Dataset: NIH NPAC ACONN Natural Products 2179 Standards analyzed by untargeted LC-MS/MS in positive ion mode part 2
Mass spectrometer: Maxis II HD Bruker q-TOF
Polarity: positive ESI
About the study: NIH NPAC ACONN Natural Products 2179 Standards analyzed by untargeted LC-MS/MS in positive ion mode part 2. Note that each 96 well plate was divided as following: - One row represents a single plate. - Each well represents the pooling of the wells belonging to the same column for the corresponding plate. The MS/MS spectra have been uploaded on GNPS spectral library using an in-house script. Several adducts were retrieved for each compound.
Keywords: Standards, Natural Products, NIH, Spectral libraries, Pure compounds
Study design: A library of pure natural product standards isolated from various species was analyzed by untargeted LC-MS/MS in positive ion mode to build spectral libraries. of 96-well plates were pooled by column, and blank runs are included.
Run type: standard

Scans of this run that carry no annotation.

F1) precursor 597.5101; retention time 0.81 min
m/e | INTENSITY
152.947 | 9
170.963 | 13
172.994 | 7
188.968 | 11
247.941 | 11
250.906 | 7
317.944 | 6
342.913 | 6
451.495 | 7
454.940 | 6
474.910 | 5
507.504 | 25
512.175 | 5
519.206 | 5
519.496 | 28
528.498 | 100
528.726 | 7
529.008 | 17
529.503 | 8
536.502 | 5
538.540 | 7
565.955 | 9

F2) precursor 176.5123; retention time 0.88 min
m/e | INTENSITY
76.997 | 6
77.988 | 5
86.003 | 31
86.993 | 11
95.009 | 100
96.003 | 14
104.015 | 46
116.006 | 22
125.011 | 12
146.008 | 10

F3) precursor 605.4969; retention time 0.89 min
m/e | INTENSITY
137.921 | 13
152.948 | 64
155.934 | 13
168.961 | 11
170.959 | 100
171.959 | 7
172.956 | 7
173.945 | 10
175.988 | 7
188.969 | 18
245.944 | 7
247.932 | 11
250.916 | 8
527.486 | 7
544.992 | 6
545.489 | 93
545.987 | 12
546.481 | 6
565.962 | 10
566.483 | 10
575.493 | 17
575.986 | 6

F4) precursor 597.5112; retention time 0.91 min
m/e | INTENSITY
95.014 | 10
152.971 | 8
154.982 | 9
155.935 | 10
170.958 | 22
214.039 | 9
247.934 | 8
395.484 | 15
433.940 | 14
451.499 | 9
451.936 | 9
451.998 | 11
498.490 | 11
507.495 | 12
519.494 | 11
524.697 | 9
528.498 | 100
528.999 | 17
529.496 | 15
537.503 | 9
545.493 | 13
565.967 | 19

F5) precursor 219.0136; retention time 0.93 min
m/e | INTENSITY
140.999 | 12
143.930 | 8
143.985 | 33
158.949 | 10
159.007 | 100
196.960 | 4

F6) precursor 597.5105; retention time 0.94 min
m/e | INTENSITY
136.975 | 22
157.157 | 9
172.997 | 17
321.925 | 8
355.437 | 8
406.999 | 10
451.503 | 25
453.942 | 11
472.490 | 10
498.482 | 10
498.998 | 10
507.509 | 26
519.491 | 40
519.698 | 12
519.992 | 9
520.198 | 8
528.497 | 100
529.007 | 51
529.498 | 30
536.493 | 10
537.502 | 28
565.972 | 19

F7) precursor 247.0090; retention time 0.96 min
m/e | INTENSITY
90.903 | 25
97.008 | 4
99.004 | 5
108.916 | 5
125.003 | 19
126.924 | 6
126.998 | 4
127.982 | 5
140.997 | 20
143.013 | 53
143.985 | 46
153.894 | 27
159.007 | 100
168.919 | 34
168.991 | 46
171.905 | 49
186.928 | 50
187.003 | 86
188.927 | 5
189.915 | 13
204.940 | 5

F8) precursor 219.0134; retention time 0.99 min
m/e | INTENSITY
94.077 | 5
97.009 | 12
99.004 | 9
110.988 | 7
128.005 | 4
140.995 | 9
143.984 | 50
157.004 | 5
158.952 | 9
159.008 | 100
161.011 | 5
196.957 | 6
219.012 | 25

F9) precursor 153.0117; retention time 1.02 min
m/e | INTENSITY
78.996 | 19
79.019 | 14
88.988 | 4
90.949 | 6
90.980 | 13
97.008 | 100
101.013 | 16
104.995 | 12
105.917 | 8
108.991 | 8
109.014 | 5
110.020 | 29
115.012 | 7
118.016 | 9
123.008 | 18
125.000 | 7
137.924 | 4
138.998 | 9
140.981 | 23
141.016 | 9
142.976 | 8

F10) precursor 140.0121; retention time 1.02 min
m/e | INTENSITY
78.996 | 27
80.974 | 5
80.990 | 11
88.957 | 9
88.990 | 6
97.008 | 100
99.004 | 49
102.997 | 6
104.956 | 10
108.968 | 8
108.992 | 13
110.009 | 9
115.027 | 9
119.001 | 11
119.955 | 5
120.028 | 6
120.987 | 5
124.969 | 13
125.954 | 5
129.147 | 6
135.970 | 5

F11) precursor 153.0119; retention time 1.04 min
m/e | INTENSITY
78.996 | 35
88.965 | 7
90.945 | 9
97.008 | 100
101.015 | 20
104.959 | 6
104.995 | 17
106.974 | 11
109.011 | 12
110.021 | 29
114.994 | 6
116.912 | 6
118.017 | 13
120.938 | 6
122.979 | 7
123.009 | 6
132.017 | 13
139.001 | 14
140.005 | 6
140.981 | 76
141.015 | 39
141.988 | 17

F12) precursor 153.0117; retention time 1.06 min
m/e | INTENSITY
78.995 | 19
88.993 | 7
97.007 | 100
101.014 | 10
104.994 | 15
108.987 | 9
109.013 | 5
110.021 | 9
122.969 | 9
123.009 | 28
123.978 | 7
126.995 | 6
132.014 | 6
138.962 | 4
139.001 | 14
140.009 | 5
140.981 | 26
141.017 | 17
141.990 | 8

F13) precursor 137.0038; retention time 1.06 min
m/e | INTENSITY
77.988 | 24
81.966 | 6
86.002 | 60
86.992 | 47
87.995 | 23
89.018 | 6
91.987 | 7
95.009 | 100
95.999 | 87
99.005 | 6
102.955 | 4
104.014 | 89
106.006 | 6
116.005 | 12
120.965 | 8

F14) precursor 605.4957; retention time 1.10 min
m/e | INTENSITY
95.011 | 7
123.991 | 7
137.924 | 13
150.951 | 7
152.948 | 47
153.943 | 6
155.933 | 19
168.962 | 7
170.958 | 100
171.961 | 8
172.955 | 5
188.970 | 33
246.924 | 6
247.931 | 16
321.923 | 5
342.921 | 5
536.495 | 5
545.489 | 76
545.985 | 36
546.487 | 10
566.484 | 13
575.484 | 24

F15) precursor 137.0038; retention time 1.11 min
m/e | INTENSITY
76.996 | 13
77.986 | 12
78.989 | 7
86.005 | 18
86.993 | 35
95.009 | 100
95.998 | 63
97.004 | 5
104.014 | 50
105.019 | 5
108.120 | 5
125.013 | 10

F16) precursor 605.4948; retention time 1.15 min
m/e | INTENSITY
152.947 | 42
153.944 | 9
155.934 | 16
168.961 | 11
170.958 | 89
171.957 | 6
172.958 | 9
173.941 | 5
175.984 | 6
188.970 | 19
215.976 | 6
339.937 | 7
383.946 | 5
489.481 | 5
536.478 | 8
545.491 | 100
545.995 | 23
546.489 | 8
546.984 | 5
566.488 | 6
575.497 | 13
575.997 | 10

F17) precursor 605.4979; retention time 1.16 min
m/e | INTENSITY
137.924 | 13
150.953 | 9
152.948 | 60
155.936 | 28
168.961 | 8
170.957 | 100
171.960 | 7
173.948 | 15
188.969 | 21
202.960 | 6
229.912 | 6
245.936 | 9
247.932 | 7
250.940 | 5
536.483 | 16
545.490 | 98
545.985 | 31
546.496 | 7
565.965 | 11
566.474 | 6
575.492 | 32
576.492 | 8

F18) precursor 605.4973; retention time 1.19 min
m/e | INTENSITY
137.925 | 9
152.948 | 57
155.932 | 25
170.958 | 100
173.947 | 17
188.968 | 13
201.137 | 6
247.936 | 11
279.071 | 6
321.928 | 7
453.943 | 8
454.942 | 7
536.487 | 6
544.498 | 7
545.485 | 98
545.998 | 27
546.485 | 10
565.973 | 8
566.493 | 15
575.492 | 26
575.999 | 6
576.498 | 6

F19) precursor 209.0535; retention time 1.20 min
m/e | INTENSITY
79.021 | 100
95.063 | 26
98.976 | 82
110.974 | 14
116.987 | 20
117.073 | 8
125.015 | 13
126.995 | 5
132.104 | 13
134.997 | 7
140.014 | 14
143.000 | 22
152.984 | 11
154.007 | 7
158.023 | 20
159.033 | 9
169.000 | 16
176.989 | 77
178.959 | 10
195.005 | 9
195.999 | 8
200.019 | 16

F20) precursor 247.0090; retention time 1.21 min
m/e | INTENSITY
90.902 | 15
98.978 | 15
99.003 | 7
108.917 | 6
109.979 | 7
116.988 | 9
124.090 | 5
125.001 | 12
125.972 | 5
140.999 | 12
143.012 | 31
143.984 | 46
153.894 | 20
159.008 | 100
161.990 | 5
168.916 | 14
168.992 | 39
171.904 | 30
171.977 | 7
186.929 | 39
187.002 | 54
189.917 | 5

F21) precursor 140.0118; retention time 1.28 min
m/e | INTENSITY
78.959 | 9
78.997 | 40
80.026 | 15
87.997 | 28
88.064 | 6
88.991 | 15
97.008 | 100
99.004 | 37
106.011 | 14
111.010 | 10
116.970 | 7
117.016 | 28
118.015 | 19
118.994 | 8
119.952 | 9
123.977 | 15
124.965 | 12
127.988 | 7

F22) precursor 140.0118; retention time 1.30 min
m/e | INTENSITY
79.001 | 16
90.987 | 12
97.009 | 90
99.003 | 100
102.998 | 12
110.002 | 11
117.014 | 6
117.966 | 13
120.981 | 9
124.963 | 24
124.985 | 5
125.953 | 11

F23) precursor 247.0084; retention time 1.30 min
m/e | INTENSITY
97.006 | 11
109.976 | 8
110.977 | 6
125.003 | 18
134.996 | 12
140.998 | 20
142.988 | 6
143.012 | 42
143.983 | 32
152.993 | 8
153.007 | 8
153.895 | 44
158.021 | 6
159.007 | 100
168.918 | 28
168.994 | 33
171.905 | 27
176.989 | 6
186.929 | 38
187.001 | 68
189.911 | 20
204.939 | 6

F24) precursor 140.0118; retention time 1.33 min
m/e | INTENSITY
79.013 | 8
96.980 | 24
97.006 | 100
99.005 | 54
104.958 | 10
106.947 | 8
116.966 | 6
119.015 | 7
124.964 | 40

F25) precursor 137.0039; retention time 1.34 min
m/e | INTENSITY
76.999 | 14
77.926 | 5
77.968 | 4
77.987 | 16
78.011 | 4
86.003 | 36
86.972 | 9
86.993 | 37
87.928 | 18
87.996 | 8
95.009 | 100
95.999 | 50
96.995 | 10
99.004 | 4
104.015 | 61
104.987 | 6

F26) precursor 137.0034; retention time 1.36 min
m/e | INTENSITY
74.970 | 4
76.996 | 4
77.992 | 17
85.970 | 5
85.988 | 5
86.003 | 28
86.992 | 100
87.926 | 5
90.039 | 6
92.988 | 11
94.990 | 10
95.009 | 74
96.000 | 93
97.003 | 14
101.001 | 5
104.014 | 52
105.014 | 14
109.014 | 4
116.004 | 5
118.990 | 8
125.009 | 4

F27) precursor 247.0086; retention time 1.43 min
m/e | INTENSITY
79.019 | 9
90.889 | 7
90.905 | 10
98.974 | 20
125.002 | 32
125.976 | 19
134.978 | 10
140.997 | 27
143.014 | 59
143.985 | 46
152.989 | 15
153.893 | 26
158.029 | 8
159.008 | 100
168.918 | 9
168.991 | 21
171.905 | 46
177.009 | 8
186.930 | 62
187.004 | 59
189.914 | 12
195.000 | 13

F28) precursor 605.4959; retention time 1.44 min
m/e | INTENSITY
137.923 | 6
150.951 | 6
152.948 | 35
153.938 | 5
155.935 | 20
168.965 | 5
170.958 | 86
171.961 | 5
188.968 | 18
229.928 | 5
247.925 | 9
453.944 | 5
489.490 | 5
536.487 | 8
545.491 | 100
545.988 | 14
546.494 | 5
565.960 | 12
566.483 | 9
566.973 | 5
567.490 | 5
575.492 | 12

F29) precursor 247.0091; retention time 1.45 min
m/e | INTENSITY
90.904 | 11
95.009 | 6
109.979 | 10
116.989 | 9
125.001 | 25
125.970 | 6
140.997 | 17
141.013 | 12
143.012 | 75
143.984 | 24
153.896 | 34
159.008 | 100
166.997 | 9
168.918 | 14
168.992 | 42
171.905 | 54
179.050 | 11
186.928 | 56
187.002 | 65
189.916 | 20
195.004 | 6
204.938 | 5

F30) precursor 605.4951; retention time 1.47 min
m/e | INTENSITY
137.924 | 6
150.953 | 5
152.948 | 40
153.946 | 8
155.935 | 24
168.961 | 7
170.958 | 100
173.947 | 13
188.969 | 24
232.921 | 6
321.932 | 10
453.954 | 8
489.490 | 11
527.994 | 6
544.478 | 6
544.993 | 8
545.486 | 74
545.992 | 37
546.486 | 9
566.488 | 8
575.491 | 11
575.998 | 8

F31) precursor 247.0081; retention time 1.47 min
m/e | INTENSITY
90.903 | 16
118.909 | 6
125.001 | 16
125.973 | 5
140.997 | 27
143.012 | 40
143.984 | 26
153.895 | 11
159.008 | 100
168.918 | 13
168.992 | 23
171.905 | 39
171.979 | 6
179.049 | 5
186.928 | 52
187.003 | 54
188.939 | 4
189.914 | 5
204.939 | 6

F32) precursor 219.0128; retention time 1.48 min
m/e | INTENSITY
97.005 | 7
99.005 | 10
120.001 | 4
120.039 | 5
125.973 | 10
134.955 | 6
140.997 | 6
141.020 | 5
141.987 | 8
143.983 | 43
144.975 | 6
152.973 | 9
158.958 | 19
159.007 | 100
162.980 | 4

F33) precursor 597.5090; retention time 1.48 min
m/e | INTENSITY
152.945 | 6
170.967 | 20
172.998 | 16
173.946 | 12
247.933 | 10
404.495 | 10
442.482 | 9
451.489 | 10
454.922 | 6
498.493 | 15
507.497 | 14
519.493 | 41
519.744 | 14
522.293 | 9
528.456 | 14
528.505 | 100
528.995 | 23
529.498 | 12
536.415 | 6
537.500 | 28
545.485 | 8
545.953 | 7

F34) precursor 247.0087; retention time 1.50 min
m/e | INTENSITY
90.904 | 9
95.855 | 6
108.916 | 10
125.002 | 23
125.971 | 13
140.997 | 16
143.012 | 42
143.983 | 22
153.895 | 22
157.010 | 5
159.007 | 100
168.918 | 28
168.991 | 12
171.904 | 48
186.929 | 50
187.003 | 56
189.914 | 12

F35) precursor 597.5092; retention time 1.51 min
m/e | INTENSITY
95.010 | 11
136.969 | 10
154.982 | 5
155.932 | 7
156.986 | 5
172.995 | 12
232.926 | 6
395.488 | 15
451.494 | 11
453.955 | 6
455.207 | 5
472.491 | 13
498.500 | 15
507.512 | 11
519.496 | 31
528.495 | 100
529.001 | 19
529.503 | 8
537.501 | 23
541.761 | 6
545.941 | 8
565.965 | 7

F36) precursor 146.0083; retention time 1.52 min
m/e | INTENSITY
70.948 | 13
72.936 | 16
77.987 | 48
79.024 | 14
86.003 | 90
86.995 | 16
87.904 | 17
90.947 | 88
95.010 | 92
95.998 | 61
104.015 | 100
108.958 | 48
109.983 | 13
116.005 | 34
116.912 | 19
116.972 | 25
118.905 | 28
125.011 | 27
125.961 | 22
126.971 | 18
134.919 | 55
142.947 | 13

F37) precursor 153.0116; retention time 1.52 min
m/e | INTENSITY
72.940 | 4
78.997 | 21
97.008 | 100
101.015 | 14
104.960 | 4
104.996 | 9
108.989 | 6
110.019 | 10
114.003 | 5
118.016 | 12
123.009 | 21
139.004 | 10
140.981 | 20
141.017 | 11
143.012 | 6

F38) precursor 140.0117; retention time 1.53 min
m/e | INTENSITY
78.995 | 10
79.013 | 7
80.928 | 7
80.991 | 6
88.991 | 23
90.978 | 9
96.007 | 5
97.008 | 100
98.958 | 12
99.003 | 85
101.003 | 7
101.995 | 16
108.989 | 6
118.992 | 7
119.013 | 10
124.964 | 28
127.090 | 4

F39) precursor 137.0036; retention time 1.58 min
m/e | INTENSITY
77.989 | 34
78.995 | 8
79.903 | 4
86.001 | 33
86.993 | 96
87.928 | 10
90.951 | 7
91.987 | 7
95.010 | 100
96.000 | 73
97.001 | 7
97.997 | 6
102.947 | 6
104.015 | 42
107.995 | 14
116.007 | 36
118.948 | 5
121.983 | 7
125.011 | 17

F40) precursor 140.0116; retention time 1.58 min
m/e | INTENSITY
76.009 | 18
78.995 | 40
88.994 | 25
97.009 | 75
98.019 | 21
99.004 | 99
101.006 | 16
104.971 | 20
117.018 | 24
122.061 | 27
122.983 | 17
123.976 | 21
124.966 | 100
125.002 | 38
127.950 | 11

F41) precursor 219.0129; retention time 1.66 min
m/e | INTENSITY
97.008 | 9
99.005 | 9
107.966 | 6
110.985 | 13
125.970 | 11
140.998 | 8
143.933 | 6
143.984 | 55
152.967 | 6
159.008 | 100
160.012 | 4
161.998 | 9
200.998 | 8
219.013 | 12

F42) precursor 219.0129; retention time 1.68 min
m/e | INTENSITY
97.007 | 10
99.013 | 5
122.985 | 6
134.958 | 6
140.996 | 14
143.984 | 34
158.955 | 11
159.009 | 100
190.961 | 5

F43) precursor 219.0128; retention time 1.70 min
m/e | INTENSITY
74.977 | 5
80.051 | 6
97.008 | 11
99.002 | 5
105.043 | 4
122.984 | 7
134.954 | 7
140.996 | 18
143.986 | 47
158.953 | 16
159.009 | 100
161.000 | 8
161.998 | 7
176.974 | 8
201.002 | 7
205.974 | 5
219.014 | 8

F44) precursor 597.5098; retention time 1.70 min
m/e | INTENSITY
127.039 | 6
136.971 | 6
154.985 | 11
170.960 | 8
185.946 | 5
186.994 | 4
279.073 | 5
432.938 | 7
451.488 | 6
472.488 | 6
498.504 | 8
503.059 | 4
516.517 | 5
519.499 | 30
519.993 | 10
527.599 | 5
528.502 | 100
529.002 | 16
529.491 | 13
537.506 | 20
538.005 | 10
565.947 | 8

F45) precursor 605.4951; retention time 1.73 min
m/e | INTENSITY
137.926 | 17
152.949 | 57
153.951 | 5
155.934 | 14
168.965 | 5
170.958 | 100
175.994 | 10
188.969 | 16
247.908 | 7
453.952 | 6
527.480 | 6
536.485 | 10
543.961 | 6
544.492 | 12
544.993 | 5
545.488 | 87
545.987 | 23
546.498 | 8
565.979 | 6
566.958 | 6
575.488 | 32
575.988 | 6

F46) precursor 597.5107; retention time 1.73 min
m/e | INTENSITY
95.009 | 9
136.976 | 8
154.987 | 13
172.994 | 7
173.953 | 5
247.933 | 6
318.937 | 6
427.937 | 5
442.491 | 6
451.490 | 10
498.500 | 13
507.507 | 5
519.500 | 30
519.994 | 5
528.359 | 5
528.498 | 100
528.998 | 10
529.496 | 8
537.502 | 8
545.443 | 7
545.952 | 10
565.956 | 8

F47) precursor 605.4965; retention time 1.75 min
m/e | INTENSITY
123.994 | 5
150.950 | 4
152.947 | 57
155.934 | 15
170.958 | 100
171.961 | 5
172.954 | 7
173.945 | 9
188.967 | 11
321.926 | 8
453.948 | 7
489.470 | 7
536.485 | 4
545.494 | 78
545.997 | 17
546.489 | 15
547.486 | 5
566.487 | 6
567.421 | 4
575.494 | 18
575.996 | 5
576.481 | 4

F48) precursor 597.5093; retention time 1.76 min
m/e | INTENSITY
136.975 | 9
154.986 | 9
170.955 | 8
172.998 | 10
321.933 | 6
453.952 | 6
458.802 | 6
507.501 | 13
508.000 | 7
519.497 | 31
519.991 | 16
520.528 | 7
527.370 | 6
528.502 | 100
529.002 | 18
529.490 | 9
537.506 | 16
545.480 | 7
545.955 | 7
565.958 | 6
566.495 | 6
566.950 | 13

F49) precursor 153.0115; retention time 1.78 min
m/e | INTENSITY
78.997 | 48
79.022 | 15
88.991 | 11
90.902 | 6
90.980 | 10
97.008 | 100
101.014 | 35
104.996 | 18
108.992 | 19
109.011 | 9
110.018 | 22
114.984 | 7
118.018 | 11
120.990 | 5
123.007 | 37
127.000 | 6
140.981 | 30
141.006 | 10
141.988 | 14
143.969 | 4

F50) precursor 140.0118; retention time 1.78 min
m/e | INTENSITY
78.995 | 18
79.018 | 11
80.988 | 5
81.015 | 6
90.977 | 9
95.009 | 10
97.007 | 100
97.990 | 6
99.002 | 50
104.012 | 7
104.958 | 12
108.995 | 10
112.992 | 6
115.019 | 6
117.013 | 13
118.015 | 5
118.992 | 5
119.014 | 7
124.965 | 33
125.011 | 6
125.974 | 10

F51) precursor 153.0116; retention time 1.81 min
m/e | INTENSITY
72.936 | 6
76.965 | 6
78.997 | 22
79.021 | 12
96.984 | 9
97.007 | 100
101.015 | 25
104.995 | 33
108.989 | 8
109.009 | 21
110.018 | 20
112.023 | 8
118.016 | 23
122.968 | 9
123.008 | 21
124.006 | 5
127.005 | 7
139.001 | 11
140.977 | 11
141.016 | 19
141.989 | 15
143.001 | 5

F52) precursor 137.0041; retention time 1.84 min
m/e | INTENSITY
71.008 | 9
76.997 | 4
77.975 | 7
77.988 | 25
86.003 | 22
86.992 | 92
87.930 | 5
88.938 | 4
95.010 | 100
95.999 | 64
97.003 | 10
102.000 | 4
104.015 | 55
107.000 | 7
107.963 | 6
116.005 | 18
118.950 | 6

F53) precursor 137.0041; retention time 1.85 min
m/e | INTENSITY
77.987 | 21
86.003 | 24
86.993 | 83
87.996 | 6
95.009 | 100
95.999 | 76
104.015 | 61
116.006 | 7

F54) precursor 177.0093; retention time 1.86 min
m/e | INTENSITY
86.003 | 29
86.998 | 19
87.996 | 8
95.010 | 100
96.006 | 31
97.002 | 5
104.015 | 55
105.012 | 13
108.015 | 4
108.996 | 7
116.007 | 16
117.005 | 25
118.001 | 7
125.012 | 13
126.011 | 8
147.005 | 7
174.983 | 5

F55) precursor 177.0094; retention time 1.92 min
m/e | INTENSITY
76.998 | 5
86.003 | 33
86.993 | 12
87.995 | 7
95.009 | 100
96.007 | 30
97.003 | 8
104.015 | 44
105.013 | 11
107.001 | 4
108.996 | 9
116.006 | 25
117.002 | 8
118.001 | 9
125.011 | 8
147.006 | 11

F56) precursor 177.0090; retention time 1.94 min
m/e | INTENSITY
76.999 | 6
86.003 | 28
86.998 | 15
87.997 | 7
91.055 | 6
95.009 | 100
96.007 | 34
97.004 | 10
104.015 | 47
105.014 | 8
106.010 | 4
108.001 | 5
108.998 | 7
116.006 | 19
117.003 | 13
118.000 | 7
125.012 | 6
126.011 | 7
146.011 | 7
147.006 | 10

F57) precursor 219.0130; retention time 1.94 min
m/e | INTENSITY
81.047 | 4
86.002 | 5
89.943 | 5
98.999 | 15
108.988 | 5
140.998 | 21
143.924 | 6
143.985 | 37
152.942 | 6
158.954 | 12
159.010 | 100
161.004 | 6
201.160 | 4
219.009 | 6

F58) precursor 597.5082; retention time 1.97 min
m/e | INTENSITY
136.972 | 16
154.989 | 9
319.931 | 7
321.927 | 6
395.479 | 5
404.488 | 6
433.950 | 8
451.487 | 5
472.498 | 12
489.497 | 6
498.500 | 14
507.502 | 13
508.508 | 6
518.988 | 6
519.499 | 23
528.498 | 100
529.008 | 22
537.510 | 10
545.480 | 6
545.955 | 10
546.000 | 9
565.964 | 7

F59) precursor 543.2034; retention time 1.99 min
m/e | INTENSITY
182.084 | 10
198.081 | 17
206.084 | 7
233.108 | 18
247.124 | 8
263.082 | 8
275.117 | 16
277.099 | 24
279.078 | 7
285.102 | 10
293.093 | 9
303.114 | 38
304.118 | 7
313.100 | 10
331.109 | 33
332.115 | 10
349.119 | 10
363.135 | 100
364.140 | 31
381.145 | 88
382.150 | 28
543.200 | 92

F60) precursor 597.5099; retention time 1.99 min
m/e | INTENSITY
154.986 | 11
159.058 | 7
173.002 | 9
216.132 | 5
247.936 | 8
395.483 | 11
404.987 | 5
442.995 | 5
453.957 | 5
480.486 | 8
498.507 | 16
507.503 | 8
519.490 | 28
519.987 | 8
525.949 | 5
528.498 | 100
528.991 | 9
529.493 | 10
537.500 | 31
538.002 | 7
565.965 | 6
566.944 | 6
